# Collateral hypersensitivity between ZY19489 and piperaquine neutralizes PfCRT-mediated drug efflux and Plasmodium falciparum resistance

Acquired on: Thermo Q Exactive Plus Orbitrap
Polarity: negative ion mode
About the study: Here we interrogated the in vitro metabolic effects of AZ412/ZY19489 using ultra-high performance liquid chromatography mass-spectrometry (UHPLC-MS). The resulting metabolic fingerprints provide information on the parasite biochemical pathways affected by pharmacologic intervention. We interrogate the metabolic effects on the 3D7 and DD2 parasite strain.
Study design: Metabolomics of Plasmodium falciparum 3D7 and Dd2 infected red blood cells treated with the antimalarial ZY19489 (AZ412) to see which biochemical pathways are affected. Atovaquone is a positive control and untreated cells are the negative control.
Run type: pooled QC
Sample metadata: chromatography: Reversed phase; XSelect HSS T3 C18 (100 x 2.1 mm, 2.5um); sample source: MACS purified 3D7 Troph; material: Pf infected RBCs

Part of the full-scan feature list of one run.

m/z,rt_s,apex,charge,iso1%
328.170,1183,1.3e5,-,-
393.350,1183,1.2e5,-,-
526.497,1183,1.1e5,-,-
406.262,1183,9.6e4,-,-
389.246,1183,9.4e4,-,-
345.277,1183,9.4e4,-,-
392.319,1183,9.3e4,-,-
415.355,1183,9.2e4,-,-
331.181,1183,9.0e4,-,-
283.111,1183,8.9e4,-,-
318.172,1183,7.5e4,-,-
507.345,1183,7.0e4,-,-
387.251,1183,6.2e4,-,-
341.210,1183,6.2e4,-,-
457.366,1183,6.0e4,-,-
265.145,1183,5.9e4,-,-
276.055,1183,5.9e4,-,-
437.267,1183,5.5e4,-,-
426.299,1183,5.4e4,-,-
376.214,1183,5.4e4,-,-
326.254,1183,5.2e4,-,-
271.212,1184,2.0e5,-,-
316.170,1184,1.9e5,-,-
477.248,1184,1.3e5,-,-
403.261,1184,1.0e5,-,-
429.327,1184,6.1e4,-,-
669.166,1184,6.1e4,-,-
318.167,1184,5.9e4,-,-
456.302,1184,5.5e4,-,-
422.257,1184,5.5e4,-,-
387.260,1184,5.3e4,-,-
459.204,1185,3.9e5,1,23
384.241,1185,3.3e5,1,24
362.283,1185,2.4e5,-,-
420.325,1185,9.2e4,-,-
362.246,1185,8.1e4,-,-
419.233,1185,7.4e4,-,-
375.280,1185,6.4e4,-,-
664.445,1185,5.2e4,-,-
449.175,1185,2.5e5,1,29
